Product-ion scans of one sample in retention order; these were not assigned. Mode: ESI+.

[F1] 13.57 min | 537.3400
  537.3401   1000
  520.5070   661
  264.2693   657
  521.5176   249
  282.2802   188
  336.8125   144
  127.0326   100
  265.2719   100
  252.2773   92
  502.4953   90

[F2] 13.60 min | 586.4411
  474.3141   1000
  586.4377   723
  530.3760   409
  363.1914   286
  418.2488   277
  248.8653   243
  306.1170   200
  362.1772   182
  531.3667   166
  212.0891   163

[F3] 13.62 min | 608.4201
  608.4268   1000
  606.4643   279
  481.2612   250
  335.1821   197
  301.1526   188
  605.5333   160
  225.0020   156
  528.2695   156
  183.1149   152
  356.1592   148

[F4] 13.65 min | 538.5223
  264.2651   1000
  282.2784   946
  520.5123   875
  521.5119   598
  489.8145   370
  265.2724   277
  143.0864   266
  237.2343   250
  536.3232   245
  443.0078   239

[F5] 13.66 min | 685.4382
  685.4363   1000
  184.0764   296
  243.1525   206
  683.3444   194
  462.3390   190
  682.6486   190
  317.2058   178
  481.4043   150
  543.1912   150
  496.2756   146

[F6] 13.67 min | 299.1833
  299.1838   1000
  125.0929   77
  149.1397   67
  244.1799   67
  174.0391   64
  123.0795   59
  159.9706   54
  239.1312   52
  256.8779   49
  175.9693   46

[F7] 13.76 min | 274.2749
  274.2754   1000
  201.1646   107
  189.0955   91
  107.0211   83
  125.0817   83
  239.8643   74
  120.0535   72
  230.1400   70
  254.2461   68
  232.0888   66

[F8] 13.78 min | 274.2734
  274.2754   1000
  216.0083   99
  220.0954   94
  134.0948   84
  256.2708   69
  175.0991   64
  177.0908   61
  215.0612   59
  85.0974   57
  230.2518   56

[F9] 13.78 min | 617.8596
  219.1726   1000
  615.5828   669
  615.5359   542
  203.1021   408
  203.1388   408
  617.8658   376
  477.9828   344
  170.0318   338
  299.1541   338
  338.1349   325

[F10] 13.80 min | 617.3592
  219.1722   1000
  615.5983   827
  617.3578   816
  443.2273   561
  470.3770   531
  194.9968   459
  295.8963   428
  338.1165   428
  397.2132   418
  297.1133   398

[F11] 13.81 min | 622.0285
  622.0319   1000
  331.9528   82
  619.4051   56
  540.0056   55
  619.6036   47
  290.9393   46
  415.9529   45
  110.0717   41
  291.9406   41
  81.0326   40

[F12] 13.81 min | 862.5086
  862.5068   1000
  146.9815   874
  621.4897   606
  804.5563   581
  184.0754   471
  746.4765   306
  622.4927   297
  599.5104   290
  121.1031   281
  745.4556   235

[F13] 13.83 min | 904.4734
  305.9825   1000
  904.4781   868
  184.0714   487
  306.9818   277
  902.4783   240
  206.0564   161
  603.5305   151
  146.9794   136
  277.9778   122
  738.5100   120

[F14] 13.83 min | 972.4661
  804.5556   1000
  805.5506   577
  621.4849   568
  146.9822   444
  86.0964   271
  806.5724   242
  599.5050   210
  745.4879   210
  184.0746   174
  600.4927   174

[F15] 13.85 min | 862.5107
  621.4865   1000
  862.5135   866
  804.5496   846
  146.9820   559
  745.4700   388
  86.0938   351
  184.0718   281
  465.2352   271
  805.5571   261
  726.5586   254

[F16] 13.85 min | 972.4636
  804.5496   1000
  146.9820   797
  806.5670   373
  621.4888   355
  184.0724   316
  805.5655   316
  622.4822   293
  86.0945   182
  745.4724   180
  904.4800   165

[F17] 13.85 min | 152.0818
  110.0700   1000
  118.9691   973
  133.9300   811
  100.9540   513
  128.9632   378
  116.9637   162

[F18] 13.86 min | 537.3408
  537.3423   1000
  489.8037   400
  282.2775   370
  318.7918   219
  280.2663   144
  490.8145   107
  80.9492   100
  260.0084   100
  275.8072   98
  299.3071   98

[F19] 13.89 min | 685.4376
  685.4380   1000
  683.3460   215
  101.0636   164
  179.1851   150
  241.0891   150
  155.1096   140
  167.0529   140
  226.0137   136
  123.0416   130
  358.8257   130

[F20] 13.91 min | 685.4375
  685.4365   1000
  184.0710   215
  619.5084   183
  346.7029   179
  626.4097   171
  115.9651   163
  537.3502   159
  203.8898   154
  298.1414   154
  555.0552   150

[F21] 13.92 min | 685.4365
  685.4444   1000
  184.0728   251
  80.9488   155
  261.1165   152
  409.2622   143
  326.7451   137
  516.4477   134
  359.2717   121
  180.9875   118
  512.8154   112

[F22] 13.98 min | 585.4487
  585.4496   1000
  582.3733   865
  299.1436   263
  80.9456   204
  372.2396   197
  583.2734   179
  583.3479   172
  337.1632   168
  583.4763   150
  227.0161   146

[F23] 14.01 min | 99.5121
  97.0085   1000
  88.0038   278
  88.9996   65

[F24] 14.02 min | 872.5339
  146.9815   1000
  184.0764   833
  804.5637   759
  305.9818   453
  621.4738   437
  872.5358   420
  639.5070   347
  805.5295   318
  218.0550   233
  745.4722   229

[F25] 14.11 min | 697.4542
  184.0728   1000
  639.5014   193
  124.9999   186
  640.5043   150
  111.0833   142
  694.6033   137
  82.9444   130
  118.0997   126
  339.1012   124
  697.4513   115

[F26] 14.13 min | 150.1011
  150.1013   1000
  116.9734   615
  80.9460   287
  109.0735   260
  110.0812   185
  81.0425   170
  126.9633   128
  122.0932   106
  133.0769   106

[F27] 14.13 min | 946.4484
  146.9827   1000
  804.5575   842
  184.0721   807
  621.4855   617
  778.5342   489
  782.5695   399
  779.5471   347
  745.4913   302
  944.4654   302
  86.0964   257

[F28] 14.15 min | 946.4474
  184.0715   1000
  778.5371   885
  779.5510   579
  804.5527   562
  805.5676   464
  146.9822   455
  805.5262   396
  595.4791   332
  782.5845   328
  944.4990   298

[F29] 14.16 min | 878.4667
  878.4654   1000
  305.9875   809
  503.3349   662
  184.0699   657
  876.4599   431
  275.9655   368
  86.0961   309
  875.4608   299
  146.9797   265
  694.5624   265

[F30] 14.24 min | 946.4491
  184.0717   1000
  778.5347   924
  146.9814   735
  804.5668   605
  264.2724   449
  621.4854   441
  783.5826   441
  779.5314   424
  596.4673   412
  595.4626   365

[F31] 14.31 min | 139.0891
  80.9476   1000
  139.0875   820
  79.0222   431
  82.9425   424
  116.9739   312
  97.0458   278
  98.0582   236

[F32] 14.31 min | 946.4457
  146.9819   1000
  778.5379   806
  184.0724   787
  804.5497   636
  779.5494   512
  782.5814   438
  573.4828   337
  574.4999   306
  745.4816   291
  595.4715   283

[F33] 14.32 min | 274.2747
  274.2751   1000
  102.0925   127
  256.2664   117
  107.9651   115
  255.2465   96
  173.9800   94
  215.9735   70
  80.9495   68
  170.0383   65
  208.8965   62

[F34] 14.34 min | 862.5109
  862.5062   1000
  804.5504   507
  146.9818   499
  621.4887   371
  622.4828   163
  745.4919   153
  86.0950   146
  198.1272   130
  725.5480   116
  619.4731   113

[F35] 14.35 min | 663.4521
  495.2659   1000
  663.4592   893
  439.2054   875
  607.3905   646
  383.1391   477
  327.0771   316
  551.3320   311
  496.2695   281
  608.3970   274
  328.0822   226

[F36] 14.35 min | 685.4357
  685.4357   1000
  685.3349   18

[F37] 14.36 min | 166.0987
  166.0964   1000
  124.0855   874
  148.0850   200
  125.0833   133
  139.1056   89
  117.9511   86
  80.9463   84
  149.0213   72
  126.0766   65
  119.9573   63

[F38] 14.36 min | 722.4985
  685.4345   1000
  686.4397   313
  663.4562   135
  495.2676   77
  664.4604   67
  551.3250   48
  439.2023   47
  383.1404   36

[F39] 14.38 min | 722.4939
  685.4364   1000
  686.4403   333
  663.4552   110
  495.2675   95
  439.2025   75
  664.4557   47
  327.0786   44
  383.1411   43
  607.3927   42
  551.3302   40

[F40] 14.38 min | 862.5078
  862.5161   1000
  146.9814   799
  621.4855   554
  198.1277   485
  804.5554   432
  686.4397   350
  685.4442   235
  725.5636   180
  199.1288   172
  745.4885   172

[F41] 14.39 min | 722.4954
  685.4362   1000
  686.4397   305
  663.4543   128
  495.2676   71
  664.4594   61
  439.2043   56
  551.3295   45
  383.1421   45
  327.0768   33
  687.4482   30

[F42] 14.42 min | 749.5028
  87.0552   1000
  184.0735   342
  686.4385   281
  361.2733   183
  83.0588   154
  568.5052   151
  685.4330   144
  390.2809   130
  749.4946   116
  383.1431   103

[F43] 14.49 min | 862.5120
  862.5010   1000
  146.9818   820
  804.5620   487
  198.1264   388
  725.5593   333
  805.5602   302
  621.4801   232
  745.4878   223
  622.4882   201
  599.5094   169

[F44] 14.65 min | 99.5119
  97.0091   1000
  88.0033   615
  98.0056   210
  78.9988   183
  89.0010   46

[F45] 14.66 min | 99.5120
  97.0090   1000
  88.0040   788
  98.0054   214
  78.9982   175
  89.0022   122
  83.9966   65
  79.9968   42

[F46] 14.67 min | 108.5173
  98.0145   1000
  88.0037   790
  97.0099   519
  106.0128   274
  100.0144   192
  89.0054   184
  96.0094   139
  87.0023   132
  91.9388   113
  78.9967   45

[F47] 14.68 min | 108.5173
  98.0134   1000
  97.0096   536
  106.0163   325
  107.0172   315
  88.0037   176
  89.0049   176
  96.9835   136
  93.9859   128
  78.9982   123
  88.0229   115

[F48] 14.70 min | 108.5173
  98.0119   1000
  106.0156   679
  97.0085   490
  88.0046   397
  104.0363   190
  91.9371   177
  100.0124   156
  80.9397   152
  89.0019   139
  93.0040   118

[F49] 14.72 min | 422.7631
  367.1940   1000
  368.1975   248
  184.0739   151
  419.2512   85
  371.2759   81
  371.7596   80
  125.0049   78
  385.2004   76
  372.2674   66
  335.1786   64

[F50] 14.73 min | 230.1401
  230.1409   1000
  124.0872   102
  84.9588   101
  149.0842   67
  127.9810   33
  163.0047   32
  148.0861   31
  128.9513   30
  186.9538   30
  207.9305   29

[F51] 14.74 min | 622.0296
  622.0288   1000
  540.0024   112
  245.9374   66
  104.1084   57
  333.9515   52
  393.9673   51
  371.9612   50
  202.1250   45
  537.7709   43
  249.9016   43

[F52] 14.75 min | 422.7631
  367.1942   1000
  422.7676   426
  371.2607   266
  184.0717   256
  389.2576   246
  180.9569   242
  162.9474   221
  339.2248   221
  368.2086   208
  347.2158   187

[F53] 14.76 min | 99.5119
  97.0092   1000
  88.0043   457
  97.0295   199
  96.0111   139
  78.9994   128
  94.0282   108
  79.9941   94
  98.0040   84
  88.0248   70
  89.0004   67

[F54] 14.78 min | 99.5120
  97.0080   1000
  98.0059   353
  88.0027   234
  96.0088   183
  78.9979   172
  88.0241   170
  97.0257   167
  89.0028   145
  87.0077   122
  96.0340   101

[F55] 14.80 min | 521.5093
  507.4951   1000
  498.4902   932
  508.0001   500
  498.9940   313
  247.9302   282
  489.4849   275
  238.9532   245
  479.7790   214
  480.4760   177
  470.3326   173

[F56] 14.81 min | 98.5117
  87.0037   1000
  96.0085   556
  97.0095   331
  87.0284   299
  82.9953   231
  96.0301   213
  88.0042   195
  76.9976   172
  78.9980   166
  90.9887   139

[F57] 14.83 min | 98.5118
  96.0093   1000
  87.0032   882
  77.9964   262
  97.0076   176
  96.0332   164
  76.0150   114
  94.0232   98
  82.9962   94
  95.0142   66
  88.9528   58

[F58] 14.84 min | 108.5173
  87.0043   1000
  96.0099   735
  97.0290   396
  77.9981   311
  106.0345   230
  98.0159   222
  105.0148   159
  88.0230   145
  99.0148   112
  95.0134   106

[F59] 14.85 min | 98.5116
  87.0033   1000
  96.0087   691
  97.0082   127
  88.0046   96
  79.0196   74
  87.0273   67
  93.0001   61
  96.9290   53
  90.9467   38

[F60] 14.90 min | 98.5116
  87.0039   1000
  96.0083   686
  77.9980   232
  97.0099   66
  92.0022   37
  76.9999   31

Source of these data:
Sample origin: Homo sapiens
Mass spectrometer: maXis 4G
Preparation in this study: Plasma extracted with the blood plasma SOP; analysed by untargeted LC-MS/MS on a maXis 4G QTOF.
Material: blood plasma
Clinical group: liver cirrhosis
Project: Nobel twin study blood plasma
Accession: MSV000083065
